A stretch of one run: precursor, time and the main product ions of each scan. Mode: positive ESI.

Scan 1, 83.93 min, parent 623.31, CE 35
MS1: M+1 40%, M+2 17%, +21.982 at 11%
VS (50-100%): 312.1646
S (15-50%): 227.2033
M (4-15%): 378.3233 454.3186 538.4834 604.3043 605.4520
W (0-4%): 467.9256 485.3293 540.3708

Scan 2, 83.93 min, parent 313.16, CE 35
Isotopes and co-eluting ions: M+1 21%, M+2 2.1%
VS (50-100%): 227.0793
S (15-50%): 228.1273
M (4-15%): 112.0438

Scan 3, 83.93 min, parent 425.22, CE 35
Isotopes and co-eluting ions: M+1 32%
VS (50-100%): 312.2682
S (15-50%): 406.3351
M (4-15%): 407.2919

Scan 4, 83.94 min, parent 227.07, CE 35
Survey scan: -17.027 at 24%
VS (50-100%): 168.9816 197.0182 199.0539
M (4-15%): 141.0649 209.1737

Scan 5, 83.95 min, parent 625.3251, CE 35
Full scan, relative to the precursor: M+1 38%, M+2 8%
VS (50-100%): 312.2384
S (15-50%): 227.1723 314.1393
M (4-15%): 313.2906

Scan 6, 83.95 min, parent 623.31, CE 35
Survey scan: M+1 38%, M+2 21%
VS (50-100%): 312.2601
M (4-15%): 227.0964
W (0-4%): 167.0229 359.1268 466.5054 538.3733 604.4479

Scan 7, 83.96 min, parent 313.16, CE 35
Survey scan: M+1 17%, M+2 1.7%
VS (50-100%): 227.0375
S (15-50%): 228.0670
M (4-15%): 111.9118
W (0-4%): 164.0719

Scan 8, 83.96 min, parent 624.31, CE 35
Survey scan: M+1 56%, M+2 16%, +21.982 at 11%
VS (50-100%): 312.0784 313.2449
S (15-50%): 227.1208 228.1492
M (4-15%): 196.9453 310.2873 323.2661 462.5581 497.0076 510.1630

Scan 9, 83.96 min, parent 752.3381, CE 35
VS (50-100%): 441.2236
W (0-4%): 334.1519 438.9044

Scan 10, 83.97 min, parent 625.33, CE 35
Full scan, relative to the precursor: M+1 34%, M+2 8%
VS (50-100%): 312.1678
S (15-50%): 314.2206
M (4-15%): 227.0849
W (0-4%): 313.3023

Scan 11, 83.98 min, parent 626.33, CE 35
VS (50-100%): 312.2215 313.2176 536.7324
S (15-50%): 208.2219 368.1182 373.2734 449.2338 450.4448 590.5738 606.6815

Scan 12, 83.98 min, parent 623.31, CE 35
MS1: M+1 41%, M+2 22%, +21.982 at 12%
VS (50-100%): 312.1924
S (15-50%): 559.7894
M (4-15%): 227.0991 238.2989 308.1710 367.1194 470.7761 492.1244 604.5816 605.3445

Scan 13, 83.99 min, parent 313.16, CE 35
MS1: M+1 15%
VS (50-100%): 227.0299
S (15-50%): 228.0613
M (4-15%): 111.9617
W (0-4%): 164.0416

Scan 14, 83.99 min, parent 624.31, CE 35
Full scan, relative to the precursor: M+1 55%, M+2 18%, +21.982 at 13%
VS (50-100%): 312.2287 313.1983
S (15-50%): 337.2509 391.7222 397.4793 438.4261 564.7581 588.0724 595.9529
M (4-15%): 539.3187

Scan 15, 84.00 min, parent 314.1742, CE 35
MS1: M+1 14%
VS (50-100%): 111.9450 201.0212 202.0051 229.0219
S (15-50%): 161.0753 192.1245 193.0502 230.0942
M (4-15%): 112.9249 187.0110

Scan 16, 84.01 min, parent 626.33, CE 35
VS (50-100%): 312.2164 313.2054
S (15-50%): 226.9730 315.3071
M (4-15%): 228.0741 314.2295 572.2465 607.4510 616.7600
W (0-4%): 461.5405

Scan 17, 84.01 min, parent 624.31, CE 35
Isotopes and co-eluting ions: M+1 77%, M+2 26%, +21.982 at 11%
VS (50-100%): 312.2839 313.1673 476.2338 605.7142
S (15-50%): 401.7073 456.0466 484.1349 539.0511 540.2031 606.3701

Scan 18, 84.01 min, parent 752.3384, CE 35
VS (50-100%): 441.2932
M (4-15%): 439.0028

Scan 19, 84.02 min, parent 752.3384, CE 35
VS (50-100%): 441.2274
M (4-15%): 336.1922 442.1910 443.2682
W (0-4%): 560.1787 736.5109

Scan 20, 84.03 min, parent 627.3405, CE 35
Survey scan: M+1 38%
VS (50-100%): 314.2235
M (4-15%): 312.1895

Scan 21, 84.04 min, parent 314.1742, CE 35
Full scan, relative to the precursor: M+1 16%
VS (50-100%): 112.0409 201.0426 202.1124
S (15-50%): 192.1752 229.0543 230.1209
M (4-15%): 113.0328 161.0264 188.1194 193.0768

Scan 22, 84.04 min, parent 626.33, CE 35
VS (50-100%): 312.1970
S (15-50%): 313.2170 552.3906 566.0458
M (4-15%): 314.2878 374.4113 390.1638 463.5177 510.5070 608.5595

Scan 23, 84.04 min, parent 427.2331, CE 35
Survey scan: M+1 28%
VS (50-100%): 314.2338

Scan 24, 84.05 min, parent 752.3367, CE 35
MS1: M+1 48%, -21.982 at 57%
VS (50-100%): 441.2089
M (4-15%): 336.0754 442.3165
W (0-4%): 443.3260 715.8365 740.5546

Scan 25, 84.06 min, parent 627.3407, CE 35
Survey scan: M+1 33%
VS (50-100%): 314.1887
M (4-15%): 313.3337
W (0-4%): 312.1616

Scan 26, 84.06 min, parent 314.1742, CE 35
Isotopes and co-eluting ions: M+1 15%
VS (50-100%): 201.0014 202.0594
S (15-50%): 111.9395 112.9881 192.1098 229.0864 230.0726
M (4-15%): 161.0455 187.0472 193.1580

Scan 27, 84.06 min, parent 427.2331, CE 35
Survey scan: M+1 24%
VS (50-100%): 314.2139

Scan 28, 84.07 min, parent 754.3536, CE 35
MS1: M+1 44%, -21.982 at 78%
VS (50-100%): 441.2458
S (15-50%): 336.2601
M (4-15%): 442.2475 443.2696

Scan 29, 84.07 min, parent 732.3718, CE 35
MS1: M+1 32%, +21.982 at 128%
VS (50-100%): 419.4413 469.7842 562.3227 619.3111 713.5438 714.5601 715.3716
S (15-50%): 506.1673 686.3716 696.4667

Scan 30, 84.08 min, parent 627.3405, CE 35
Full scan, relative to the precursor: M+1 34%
VS (50-100%): 314.1871
W (0-4%): 312.1733

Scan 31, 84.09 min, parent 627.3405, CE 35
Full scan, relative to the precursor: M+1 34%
VS (50-100%): 314.2144
S (15-50%): 315.3049

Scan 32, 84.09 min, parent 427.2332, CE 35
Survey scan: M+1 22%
VS (50-100%): 314.2626

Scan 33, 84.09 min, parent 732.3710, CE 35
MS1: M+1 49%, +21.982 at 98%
VS (50-100%): 373.1641 420.1962 576.0170 673.4986 686.4886
S (15-50%): 427.8601 458.2793 479.2913 634.0179 702.2233

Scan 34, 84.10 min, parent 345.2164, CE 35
VS (50-100%): 314.3553 327.1577
S (15-50%): 309.2310 326.1306
M (4-15%): 227.1952 233.1150 240.9577 285.0792 302.2232 330.2902

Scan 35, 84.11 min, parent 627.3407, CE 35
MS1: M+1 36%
VS (50-100%): 314.2252
S (15-50%): 315.2780
W (0-4%): 570.8151

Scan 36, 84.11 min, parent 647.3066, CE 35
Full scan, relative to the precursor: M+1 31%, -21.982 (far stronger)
VS (50-100%): 336.2673
S (15-50%): 334.2629 335.3188 489.8328 490.5537
M (4-15%): 333.3249 562.1170 603.6869 629.5650
W (0-4%): 628.4470

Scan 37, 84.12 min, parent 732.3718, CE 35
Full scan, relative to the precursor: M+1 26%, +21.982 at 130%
VS (50-100%): 474.4349 548.8480 617.0081 686.0478 714.0496
S (15-50%): 265.1118 452.7955 636.0475 670.8604 678.8630

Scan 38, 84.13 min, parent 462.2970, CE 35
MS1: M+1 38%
VS (50-100%): 444.3730
S (15-50%): 308.3689

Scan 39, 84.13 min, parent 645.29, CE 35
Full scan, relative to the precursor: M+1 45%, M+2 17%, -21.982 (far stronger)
VS (50-100%): 334.2498
M (4-15%): 488.8517

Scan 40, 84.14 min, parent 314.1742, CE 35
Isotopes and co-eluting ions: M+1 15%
VS (50-100%): 111.9775 201.0280 229.0761
S (15-50%): 161.0193 192.0915 227.9978
M (4-15%): 134.9361 181.0188 187.1091 227.1553

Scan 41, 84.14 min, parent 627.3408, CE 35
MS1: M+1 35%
VS (50-100%): 314.2155
S (15-50%): 315.3447
W (0-4%): 229.0829 609.3883

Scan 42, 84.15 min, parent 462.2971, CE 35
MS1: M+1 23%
VS (50-100%): 444.3404
S (15-50%): 308.3394
M (4-15%): 290.3615
W (0-4%): 247.2321

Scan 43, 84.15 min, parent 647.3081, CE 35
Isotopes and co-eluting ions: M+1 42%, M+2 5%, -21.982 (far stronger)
VS (50-100%): 336.2498
S (15-50%): 334.2219 335.1841
M (4-15%): 423.2956 453.1326 528.9677 544.4663 550.4998 615.4868 628.9132

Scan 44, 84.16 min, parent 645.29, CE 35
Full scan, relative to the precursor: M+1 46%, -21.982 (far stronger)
VS (50-100%): 334.1568
M (4-15%): 488.7589

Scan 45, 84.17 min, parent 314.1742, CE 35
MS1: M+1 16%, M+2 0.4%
VS (50-100%): 111.9789 201.0253 228.0493 229.1503
S (15-50%): 161.0060 192.1566 227.0261
M (4-15%): 135.0308 149.0305 187.0925

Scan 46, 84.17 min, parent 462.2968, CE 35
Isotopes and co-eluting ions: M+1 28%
VS (50-100%): 444.3176
S (15-50%): 308.3686
W (0-4%): 247.2560

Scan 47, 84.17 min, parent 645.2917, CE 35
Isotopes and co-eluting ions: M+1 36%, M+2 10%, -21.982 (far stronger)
VS (50-100%): 334.2053
M (4-15%): 488.1674
W (0-4%): 488.9775

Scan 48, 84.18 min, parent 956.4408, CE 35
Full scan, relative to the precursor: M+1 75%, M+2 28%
VS (50-100%): 898.8995
S (15-50%): 464.4868 645.2960 732.5977 902.1293 937.8843
M (4-15%): 879.5253 894.2051 933.5115 942.7388

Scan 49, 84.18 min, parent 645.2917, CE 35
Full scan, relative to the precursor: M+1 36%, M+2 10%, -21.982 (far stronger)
VS (50-100%): 335.1719 336.3013
S (15-50%): 334.3973
M (4-15%): 416.7470 488.5689 489.2401 490.1569 629.5480
W (0-4%): 452.9832 601.4949

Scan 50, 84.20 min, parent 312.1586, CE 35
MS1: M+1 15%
VS (50-100%): 112.0001 201.0847 228.0839 229.0683
S (15-50%): 161.0255 192.0937 227.0853
M (4-15%): 135.0753 187.1160 210.9910

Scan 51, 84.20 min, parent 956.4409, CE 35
VS (50-100%): 645.3573 683.3906 789.5397 855.8041 923.6747 934.1340 938.4629
S (15-50%): 610.4026 896.3948 897.3173

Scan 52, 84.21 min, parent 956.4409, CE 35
VS (50-100%): 452.4979 827.4724 899.2858 915.7552
S (15-50%): 613.0732 626.2249 646.5620 693.1155 767.6933 925.5020

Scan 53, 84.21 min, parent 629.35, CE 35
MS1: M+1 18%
VS (50-100%): 315.3357
S (15-50%): 314.2730 316.2279
M (4-15%): 318.1718 592.2623 611.3888
W (0-4%): 213.1215 286.0835 597.2661 610.4357

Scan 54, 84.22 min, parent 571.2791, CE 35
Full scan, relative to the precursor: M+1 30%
VS (50-100%): 286.1616
S (15-50%): 201.0543
M (4-15%): 486.2995
W (0-4%): 444.3113

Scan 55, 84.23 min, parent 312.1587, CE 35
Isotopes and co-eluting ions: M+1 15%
VS (50-100%): 227.0418
M (4-15%): 112.0140

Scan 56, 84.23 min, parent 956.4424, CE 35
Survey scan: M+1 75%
VS (50-100%): 898.6298
S (15-50%): 731.4625 870.3058
M (4-15%): 349.1047 538.4421 602.4536 871.1652 891.5494 897.2862 924.4343

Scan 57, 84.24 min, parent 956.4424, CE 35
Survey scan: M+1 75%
VS (50-100%): 917.1848
S (15-50%): 535.0817 615.8702 686.7255 694.1866 754.3551 790.2881 801.9607 807.6589 897.6469

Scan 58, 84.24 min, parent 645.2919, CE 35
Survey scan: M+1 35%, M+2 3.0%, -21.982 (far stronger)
VS (50-100%): 334.1548 335.2244
W (0-4%): 487.9575 489.3824 628.5535

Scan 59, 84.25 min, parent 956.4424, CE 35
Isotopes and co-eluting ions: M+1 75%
VS (50-100%): 802.4587 911.5388
S (15-50%): 496.3235 872.8996 880.0501 896.1430 898.4697 922.5666 939.9924
M (4-15%): 806.4872

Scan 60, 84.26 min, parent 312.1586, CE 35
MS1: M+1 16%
VS (50-100%): 227.0250
M (4-15%): 111.9765

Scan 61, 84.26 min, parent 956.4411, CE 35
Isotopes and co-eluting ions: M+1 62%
VS (50-100%): 444.5403 476.1730 653.5783 836.0987 899.7655
S (15-50%): 631.5425 645.2642 897.6871 911.6639 938.8021

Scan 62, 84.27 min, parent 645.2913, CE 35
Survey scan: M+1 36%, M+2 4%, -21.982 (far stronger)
VS (50-100%): 334.2347 335.1993
W (0-4%): 628.4382

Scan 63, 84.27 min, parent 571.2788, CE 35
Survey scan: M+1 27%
VS (50-100%): 286.1407
S (15-50%): 201.0820
M (4-15%): 486.3655
W (0-4%): 444.2567

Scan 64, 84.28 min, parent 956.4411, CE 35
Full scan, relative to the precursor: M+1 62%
VS (50-100%): 265.0814 309.3362 351.2089 659.4003 804.3580
S (15-50%): 318.8345 742.4884 799.5966 843.7136 940.9636

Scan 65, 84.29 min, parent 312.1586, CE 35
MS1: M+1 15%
VS (50-100%): 227.0391
W (0-4%): 112.0090

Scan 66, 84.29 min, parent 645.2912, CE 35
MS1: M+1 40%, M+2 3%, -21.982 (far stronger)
VS (50-100%): 334.1707 335.1884

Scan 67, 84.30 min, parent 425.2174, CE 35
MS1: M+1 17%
VS (50-100%): 312.2823
M (4-15%): 406.3731
W (0-4%): 407.3592

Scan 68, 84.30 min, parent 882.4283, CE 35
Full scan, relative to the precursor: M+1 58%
VS (50-100%): 571.2404
S (15-50%): 286.2597
M (4-15%): 312.3445 496.5831 558.2723 584.8563 588.5741 745.6213
W (0-4%): 401.4528

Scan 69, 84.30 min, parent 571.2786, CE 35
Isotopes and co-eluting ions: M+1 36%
VS (50-100%): 286.1413
S (15-50%): 201.0908
M (4-15%): 486.2136

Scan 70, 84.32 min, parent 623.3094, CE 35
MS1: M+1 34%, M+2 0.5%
VS (50-100%): 312.1881
S (15-50%): 227.0390

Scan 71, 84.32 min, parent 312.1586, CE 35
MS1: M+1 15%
VS (50-100%): 227.0464 228.0762
M (4-15%): 111.9140
W (0-4%): 164.0517

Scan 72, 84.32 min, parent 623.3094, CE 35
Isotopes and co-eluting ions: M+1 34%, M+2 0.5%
VS (50-100%): 312.1428
S (15-50%): 602.7822
M (4-15%): 314.2493 373.4283 462.3538 510.6622 540.3693 593.2867 597.0023 608.6839

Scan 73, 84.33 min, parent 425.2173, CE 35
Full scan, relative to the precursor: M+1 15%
VS (50-100%): 312.1856

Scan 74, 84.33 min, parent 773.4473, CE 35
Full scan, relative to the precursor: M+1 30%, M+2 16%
VS (50-100%): 452.7854 617.2690 618.1022 755.3163
M (4-15%): 569.3536

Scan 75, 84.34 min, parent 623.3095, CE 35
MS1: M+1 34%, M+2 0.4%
VS (50-100%): 312.1710
M (4-15%): 227.0749
W (0-4%): 538.3516

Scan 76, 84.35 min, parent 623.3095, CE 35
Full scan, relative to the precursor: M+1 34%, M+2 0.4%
VS (50-100%): 312.1826
M (4-15%): 227.1107

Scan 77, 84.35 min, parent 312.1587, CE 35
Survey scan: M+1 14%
VS (50-100%): 227.0580 228.0553
M (4-15%): 111.9242
W (0-4%): 112.9089

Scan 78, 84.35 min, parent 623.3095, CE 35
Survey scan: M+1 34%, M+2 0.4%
VS (50-100%): 312.2750
S (15-50%): 298.3199 362.3909 368.1780 446.4172 525.0467 541.3304 584.7820 594.3614 607.2614

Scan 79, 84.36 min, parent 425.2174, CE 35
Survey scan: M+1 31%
VS (50-100%): 312.2470
W (0-4%): 406.4142

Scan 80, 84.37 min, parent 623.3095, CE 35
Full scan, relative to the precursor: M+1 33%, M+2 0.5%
VS (50-100%): 312.1652
M (4-15%): 227.1382

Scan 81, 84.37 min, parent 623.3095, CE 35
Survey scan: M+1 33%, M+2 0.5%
VS (50-100%): 312.1868
M (4-15%): 227.0649

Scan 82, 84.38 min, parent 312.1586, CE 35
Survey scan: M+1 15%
VS (50-100%): 227.0557 228.1130
M (4-15%): 111.9529
W (0-4%): 113.0026

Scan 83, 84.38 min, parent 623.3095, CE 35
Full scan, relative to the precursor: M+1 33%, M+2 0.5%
VS (50-100%): 312.2962 313.3172 314.2473 509.4514 607.4619
S (15-50%): 414.7418 463.4890 470.2922 584.2322 597.8036

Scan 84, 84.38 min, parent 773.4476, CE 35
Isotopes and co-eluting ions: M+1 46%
VS (50-100%): 617.3259
S (15-50%): 617.9450 754.5634 755.4675
M (4-15%): 461.2130 461.8410 476.3066 603.6825 680.7591 688.4912

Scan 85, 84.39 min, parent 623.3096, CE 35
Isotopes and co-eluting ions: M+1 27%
VS (50-100%): 312.2870
M (4-15%): 227.1001

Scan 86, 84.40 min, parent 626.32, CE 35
VS (50-100%): 201.1553 227.1286 243.3005 314.2465 459.7780 553.3807 608.5220 611.4000
S (15-50%): 315.1829 590.4228

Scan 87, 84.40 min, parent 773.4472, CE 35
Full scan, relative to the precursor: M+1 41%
VS (50-100%): 617.8280
S (15-50%): 461.9368 475.4711 616.7161 754.4362
M (4-15%): 414.4297 618.5575 711.6332 744.5742 755.6741

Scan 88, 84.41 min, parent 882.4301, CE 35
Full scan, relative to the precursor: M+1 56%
VS (50-100%): 571.3253
S (15-50%): 312.1569
M (4-15%): 286.0656 398.3903 466.4031 570.1064 771.4303 784.6143 823.4625 864.0040

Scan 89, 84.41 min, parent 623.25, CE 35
VS (50-100%): 312.2890
S (15-50%): 227.0978

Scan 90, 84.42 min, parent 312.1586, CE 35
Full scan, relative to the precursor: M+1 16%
VS (50-100%): 228.0224 229.0564
S (15-50%): 227.0907
M (4-15%): 111.9357 201.1439
W (0-4%): 112.9767 161.0192 164.2106 192.0370

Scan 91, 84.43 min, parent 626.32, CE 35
VS (50-100%): 313.1985 451.1985 552.4818 575.9492
S (15-50%): 312.3170 511.3750 512.1492 578.4686 581.3454 582.5266

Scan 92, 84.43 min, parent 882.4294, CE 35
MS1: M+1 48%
VS (50-100%): 571.1426
M (4-15%): 365.2791 507.3657 571.8137 598.5679 642.0451 682.0261 782.7030 783.7593 864.2392

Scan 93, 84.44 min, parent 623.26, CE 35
VS (50-100%): 312.1923
M (4-15%): 227.0020

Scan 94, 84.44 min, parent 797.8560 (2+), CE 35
VS (50-100%): 642.3754

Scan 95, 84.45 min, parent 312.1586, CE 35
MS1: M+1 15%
VS (50-100%): 228.0903 229.0522
S (15-50%): 227.0443
M (4-15%): 111.9175 113.0149 201.0200
W (0-4%): 192.1505

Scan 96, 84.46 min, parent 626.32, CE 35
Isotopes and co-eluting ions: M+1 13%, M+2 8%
VS (50-100%): 312.2816
S (15-50%): 314.3416 367.2778 451.3420 463.4972 541.1733 594.3989 607.6291 608.4400
M (4-15%): 470.3408

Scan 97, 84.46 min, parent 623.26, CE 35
VS (50-100%): 312.1648
M (4-15%): 227.1530

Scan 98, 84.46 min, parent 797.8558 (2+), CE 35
VS (50-100%): 642.3242

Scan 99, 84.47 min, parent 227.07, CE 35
VS (50-100%): 169.0743 197.0397 199.0771
M (4-15%): 140.9567 209.0933

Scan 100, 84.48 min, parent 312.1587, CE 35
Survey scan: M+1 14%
VS (50-100%): 228.0621 229.1412
S (15-50%): 227.0257
M (4-15%): 111.9740 201.1173
W (0-4%): 113.0137

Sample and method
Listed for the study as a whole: food metagenome, blank sample
Mass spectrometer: LTQ-FT (Thermo Fisher Scientific)
Sample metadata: organism: food metagenome; food: Pork sausage Vienna
Title: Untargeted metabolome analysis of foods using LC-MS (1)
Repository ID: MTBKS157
